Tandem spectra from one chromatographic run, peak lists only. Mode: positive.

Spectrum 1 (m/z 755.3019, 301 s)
strong (>30%): 755.309
medium (5-30%): 175.105 183.111 253.157 280.043 313.172 337.183 395.183 405.231 411.260 635.268 695.231 695.302 696.290 753.322 753.463
weak (<5%): 181.082 219.095 221.154 253.107 271.159 317.178 409.275 438.205 441.186 443.254 456.165 471.154 502.297 508.259 575.203 575.255 576.274 586.277 752.385 753.382

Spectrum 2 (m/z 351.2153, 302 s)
strong (>30%): 351.211
medium (5-30%): 85.044 105.034 109.101 123.106 133.095 135.121 142.049 149.098 163.081 163.102 167.111 169.879 172.182 175.141 177.172 199.116 212.110 213.159 233.162 247.085 259.214 277.192 277.221 291.203 292.222 295.228 297.086 306.177 314.222 315.212 333.200 334.199 335.213 349.203 349.251

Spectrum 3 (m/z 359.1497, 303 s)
strong (>30%): 147.044 163.077
medium (5-30%): 105.013 106.039 109.042 111.041 113.092 117.095 148.049 149.030 149.055 179.082 181.106 189.102 193.130 197.157 201.152 203.023 211.100 217.139 221.194 237.102 257.150 263.062 280.198 285.205 293.211 318.185 321.205 322.223 323.184 325.199 341.134 341.180 343.247 357.206

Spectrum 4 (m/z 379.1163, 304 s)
strong (>30%): 379.115
medium (5-30%): 125.085 256.189 269.100 283.114 361.246 377.185
weak (<5%): 104.060 139.066 159.083 163.080 181.119 195.124 197.031 205.042 209.127 209.153 210.079 214.111 221.155 233.081 247.141 247.168 253.107 255.186 257.184 261.152 283.162 301.227 328.186 343.189 345.147 359.224 362.131 363.224 377.329

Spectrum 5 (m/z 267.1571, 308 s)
strong (>30%): 98.065 99.085 105.068 121.100 147.101 153.131 155.052 161.116 218.932 246.056 247.232 249.082 249.153 249.185 251.094 265.127
medium (5-30%): 207.162 248.049

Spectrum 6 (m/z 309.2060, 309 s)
strong (>30%): 291.194 309.202
medium (5-30%): 98.050 99.081 109.103 121.098 125.065 137.102 137.134 147.115 151.113 153.093 153.123 157.104 167.090 177.071 179.074 181.098 189.106 193.126 207.146 209.153 221.182 224.066 245.067 251.175 255.174 269.141 273.118 291.117 292.199 293.167 293.207 307.077 307.139 307.206

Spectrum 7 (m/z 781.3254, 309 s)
strong (>30%): 781.324
medium (5-30%): 123.083 167.092 181.102 211.119 225.160 245.140 279.161 280.188 339.205 467.260 481.232 541.224 602.221 661.284 721.245 721.299 722.312 779.419
weak (<5%): 166.080 195.079 195.116 237.153 266.768 347.023 353.205 361.163 365.228 381.172 408.195 422.185 469.242 519.298 601.287 620.465 663.305

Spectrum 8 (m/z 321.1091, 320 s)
strong (>30%): 321.111
medium (5-30%): 123.113 133.069 151.078 157.108 161.091 167.109 171.125 175.114 176.093 177.119 179.071 183.116 191.183 193.159 197.133 204.070 237.185 249.079 259.107 261.201 262.180 275.160 276.212 277.204 283.280 284.255 285.185 293.217 303.182 319.191 319.241 319.281 319.314
weak (<5%): 206.051 302.227

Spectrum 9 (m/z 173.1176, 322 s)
strong (>30%): 173.120
medium (5-30%): 109.105 138.999 145.077 155.081 155.108 169.993

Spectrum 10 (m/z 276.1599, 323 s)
strong (>30%): 93.063 95.046 95.083 99.083 105.034 154.118 155.131 157.075 161.120 169.115 189.087 189.119 191.089 193.122 207.142 218.168 231.210 233.143 241.188 248.006 259.138 274.287
medium (5-30%): 107.076 259.171

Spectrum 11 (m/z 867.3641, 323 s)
strong (>30%): 867.359
medium (5-30%): 93.075 167.100 171.069 181.102 193.077 209.095 219.133 221.132 227.133 246.127 246.222 263.171 265.142 271.176 273.036 275.113 305.192 309.174 311.011 318.320 324.153 451.272 481.220 523.336 551.285 552.205 555.271 557.298 627.264 687.312 747.328 749.290 807.356 808.320 808.371

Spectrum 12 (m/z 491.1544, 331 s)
strong (>30%): 105.036 149.061 160.990 334.096 371.085 389.083 475.105 489.222 489.270
medium (5-30%): 106.022 129.058 133.102 175.088 177.061 179.007 179.023 193.131 205.134 212.091 215.047 222.097 231.149 245.057 249.049 266.192 267.050 267.167 277.132 280.236 285.065 330.206 334.164 363.063 453.363 454.282 475.028

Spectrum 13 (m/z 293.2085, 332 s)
strong (>30%): 293.206
medium (5-30%): 99.081 275.196 277.217
weak (<5%): 108.054 109.098 109.904 117.071 119.084 123.117 133.106 137.059 151.110 177.160 179.104 179.181 183.134 193.097 195.139 206.120 217.198 233.138 235.135 235.204 239.095 249.186 259.160 259.207 260.073 262.224 265.142 275.172 276.204 291.191 291.259

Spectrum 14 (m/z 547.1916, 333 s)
strong (>30%): 337.103
medium (5-30%): 233.079 338.100 545.303
weak (<5%): 155.112 171.107 191.177 245.139 269.086 279.158 319.269 335.219 337.234 339.129 345.212 357.173 461.293 544.294 545.183 545.232

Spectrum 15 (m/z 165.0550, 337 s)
strong (>30%): 165.057
medium (5-30%): 105.033 121.098
weak (<5%): 121.031 137.127

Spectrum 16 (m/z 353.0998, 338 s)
strong (>30%): 233.076 353.095
medium (5-30%): 98.059 109.100 123.101 123.120 127.106 137.086 139.101 151.113 160.101 165.136 171.103 217.164 221.081 233.236 234.082 235.140 244.207 245.229 259.222 261.220 263.209 263.241 277.221 294.219 333.130 333.207 335.251 336.228 337.236 337.271 347.168 351.122 351.215 351.248

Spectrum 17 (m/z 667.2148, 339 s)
strong (>30%): 337.104
medium (5-30%): 215.069 233.072 294.140 337.029 337.220 338.103 339.116 349.180 351.203 353.090 353.179 353.220 354.094 355.120 355.178 359.187 359.223 369.203 371.196 392.224 511.155 664.401 665.285 665.345 665.420 665.467
weak (<5%): 285.136 324.225 338.046 351.114 373.229 387.215 427.210 663.387 664.321

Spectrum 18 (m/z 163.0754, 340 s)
strong (>30%): 105.036 163.074

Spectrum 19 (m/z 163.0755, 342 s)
strong (>30%): 105.036 163.078
medium (5-30%): 105.073

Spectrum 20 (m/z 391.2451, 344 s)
strong (>30%): 391.241
medium (5-30%): 149.058
weak (<5%): 105.073 109.065 111.119 149.027 159.109 163.081 167.128 179.001 195.105 197.067 211.104 217.196 221.068 242.064 247.172 260.120 264.215 269.050 275.166 299.083 303.201 303.244 314.195 316.180 329.952 330.135 332.244 333.209 353.237 357.246 377.244 389.155 389.220 389.255

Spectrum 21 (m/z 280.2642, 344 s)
strong (>30%): 97.102 153.089 243.212 245.225 263.235
medium (5-30%): 97.033 97.069 109.099 110.086 113.095 121.104 123.121 135.121 137.094 137.112 139.120 142.126 147.090 148.087 149.130 163.142 164.077 164.116 165.201 177.131 177.155 179.138 181.125 184.169 204.183 217.195 245.155 245.189 261.217 263.166 264.240

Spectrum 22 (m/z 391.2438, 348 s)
strong (>30%): 391.238
medium (5-30%): 112.091 113.104 121.104 127.019 127.071 131.083 149.018 149.052 151.103 153.076 163.032 203.050 203.143 210.116 215.029 229.063 229.136 231.087 241.215 247.083 247.232 258.177 259.155 261.193 263.208 263.246 275.159 291.205 349.159 353.202 367.160 371.167 373.204 375.260 389.209

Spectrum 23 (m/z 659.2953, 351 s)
strong (>30%): 345.179
medium (5-30%): 337.106 346.185 347.189
weak (<5%): 95.089 97.105 151.077 163.115 174.109 177.166 190.126 191.113 236.223 261.144 275.198 283.154 289.108 293.214 299.242 307.088 333.201 337.050 343.265 345.091 346.115 349.157 353.216 363.218 365.122 376.172 379.253 411.223 480.197 497.264 617.247 656.430

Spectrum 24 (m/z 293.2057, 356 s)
strong (>30%): 277.215 293.207
medium (5-30%): 97.103 100.077 123.088 129.089 135.120 164.038 171.120 177.121 182.044 221.212 233.103 291.177
weak (<5%): 126.097 161.122 185.127 189.094 209.103 213.166 235.142 238.118 247.142 259.217 277.173 278.859 287.103 290.711 290.999 291.117 291.226

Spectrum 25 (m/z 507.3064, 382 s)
strong (>30%): 177.117 505.319 507.308
medium (5-30%): 85.102 87.048 89.062 91.053 115.083 121.064 133.085 134.089 165.070 165.096 168.111 197.140 203.141 209.123 211.098 221.138 226.096 247.198 254.143 276.150 277.219 283.191 287.116 291.231 317.202 327.196 354.204 441.320 481.260 485.295 488.353 491.337 505.242

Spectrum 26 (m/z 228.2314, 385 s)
strong (>30%): 228.229
medium (5-30%): 88.079 127.075 149.106 157.104 169.103 186.180 191.172 195.114 209.125 209.149 221.061
weak (<5%): 208.086

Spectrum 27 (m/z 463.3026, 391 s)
strong (>30%): 463.300
medium (5-30%): 85.100 133.079 163.066 164.077 283.165 284.182 461.216
weak (<5%): 89.059 99.084 103.035 109.104 131.056 131.077 134.072 144.080 173.129 177.092 177.118 227.216 233.225 282.122 299.233 301.161 325.066 333.186 364.293 370.719 371.151 371.216 375.169 377.219 411.298 426.311 437.199 461.291

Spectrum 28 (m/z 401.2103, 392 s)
strong (>30%): 169.013 187.022 271.083 399.308
medium (5-30%): 105.036 141.022 151.002 163.075 197.003 215.015 243.088 272.086 289.094 299.148 327.135 345.153 399.193
weak (<5%): 152.005 159.027 164.070 168.964 170.017 178.994 189.034 197.082 225.030 225.073 226.081 233.035 244.080 253.042 253.073 270.988 272.048 299.113 300.159

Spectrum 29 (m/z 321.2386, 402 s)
strong (>30%): 321.237
medium (5-30%): 89.061 109.097 135.110 151.098 163.148 173.132 263.121 305.248 319.182 319.223
weak (<5%): 93.072 105.068 157.098 189.157 191.169 197.157 201.148 207.144 207.183 208.163 225.143 232.209 258.190 287.204 302.217 302.979 311.224 319.256 319.282

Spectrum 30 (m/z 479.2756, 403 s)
strong (>30%): 219.005 405.202 479.275
medium (5-30%): 137.001 191.010 193.062 200.991 220.009 237.016 275.067 293.073 349.140 406.207 423.214 465.376
weak (<5%): 173.001 175.014 249.122 350.140 424.218 477.310

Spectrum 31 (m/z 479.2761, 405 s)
strong (>30%): 219.003 349.130 465.378 479.278
medium (5-30%): 127.146 131.071 133.083 137.001 155.012 175.021 177.106 179.071 183.216 193.049 200.993 220.010 228.200 237.001 249.068 249.123 257.075 271.146 275.066 283.172 293.047 293.075 326.156 350.142 397.094 405.150 405.199 406.219 413.341 423.214 465.339 477.316

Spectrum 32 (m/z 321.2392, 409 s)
strong (>30%): 321.236
medium (5-30%): 85.103 133.101 145.080 151.115 160.110 165.132 169.064 177.151 180.125 201.103 204.191 219.160 261.262 269.172 275.283 302.208 305.246 319.228

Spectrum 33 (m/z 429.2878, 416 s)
strong (>30%): 179.070 207.065 225.076 281.110 281.140 355.182 355.214 427.297
medium (5-30%): 95.052 98.074 125.065 148.040 157.079 185.105 195.063 197.034 207.018 208.073 223.068 230.200 231.086 241.070 242.063 282.150 283.255 297.143 299.146 327.207 331.147 356.207 393.268 393.333 393.372 409.276 413.374 427.261

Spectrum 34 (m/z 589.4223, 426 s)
strong (>30%): 589.426
medium (5-30%): 256.262
weak (<5%): 126.048 133.091 167.095 176.111 215.135 233.166 235.107 237.088 257.270 261.101 263.236 307.094 307.145 311.230 337.037 337.088 359.197 371.192 402.245 409.329 409.350 410.356 420.363 489.342 495.218 504.312 569.383 573.353 586.344 586.412 586.930 587.359 587.386 587.417

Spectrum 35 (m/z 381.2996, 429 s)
strong (>30%): 271.242 289.257 381.300
medium (5-30%): 91.035 93.058 97.105 107.079 107.089 109.005 119.091 122.096 133.081 159.121 165.121 177.049 177.123 183.116 187.149 191.183 193.144 202.167 215.105 249.151 261.100 261.252 263.221 271.192 290.259 295.231 295.264 311.181 315.262 363.283 379.217 379.279 379.320

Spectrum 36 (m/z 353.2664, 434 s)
strong (>30%): 90.056 175.145 179.181 223.059 224.116 288.250 293.177 333.281 336.319 337.311 351.212 351.256
medium (5-30%): 212.206 262.227 281.231 331.314 336.820 339.295 339.331

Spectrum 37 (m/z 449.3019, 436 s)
strong (>30%): 449.297
medium (5-30%): 149.046 149.128 157.106 157.128 168.122 170.074 170.122 177.119 179.083 183.167 203.179 224.167 235.067 253.127 263.230 267.223 295.247 302.219 317.284 373.078 379.274 413.335 414.353 415.306 429.311 431.212 433.324 433.378 435.320 435.363 446.350 447.197 447.223 447.280 447.311

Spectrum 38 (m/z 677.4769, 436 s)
strong (>30%): 337.101 365.133 677.480
medium (5-30%): 227.126 311.102 321.235 338.106 366.137 675.360 675.403 675.476
weak (<5%): 130.095 163.064 164.088 201.126 212.138 239.061 255.122 261.100 303.176 310.141 315.671 318.201 320.215 321.184 322.243 324.212 362.290 365.075 366.236 414.372 425.239 512.441 674.400 674.442 675.549

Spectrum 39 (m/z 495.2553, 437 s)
strong (>30%): 495.255
medium (5-30%): 439.187 493.332
weak (<5%): 95.049 97.072 99.068 101.048 125.104 132.079 161.127 174.127 175.137 179.101 181.124 195.139 196.149 207.056 211.089 221.139 231.166 263.239 281.131 297.195 349.240 352.283 366.267 383.131 384.131 399.322 439.142 440.170 440.191 450.297 474.341 493.241 493.528

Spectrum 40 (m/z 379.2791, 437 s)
strong (>30%): 377.274 379.274
medium (5-30%): 139.077 163.133 171.101 177.178 195.864 211.147 227.190 229.234 241.148 247.185 271.234 272.171 280.207 285.190 289.218 289.234 307.273 335.258 336.282 341.219 360.263 361.309 362.298 363.302 377.224 377.316
weak (<5%): 376.042

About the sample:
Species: Homo sapiens
Mass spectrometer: maXis
Sample: extract: 80% methanol; treatment: decomposition of donor body outdoors; method: reverse phase C18, positive ESI, maXis II; material: skin swab; clinical group: deceased
Project: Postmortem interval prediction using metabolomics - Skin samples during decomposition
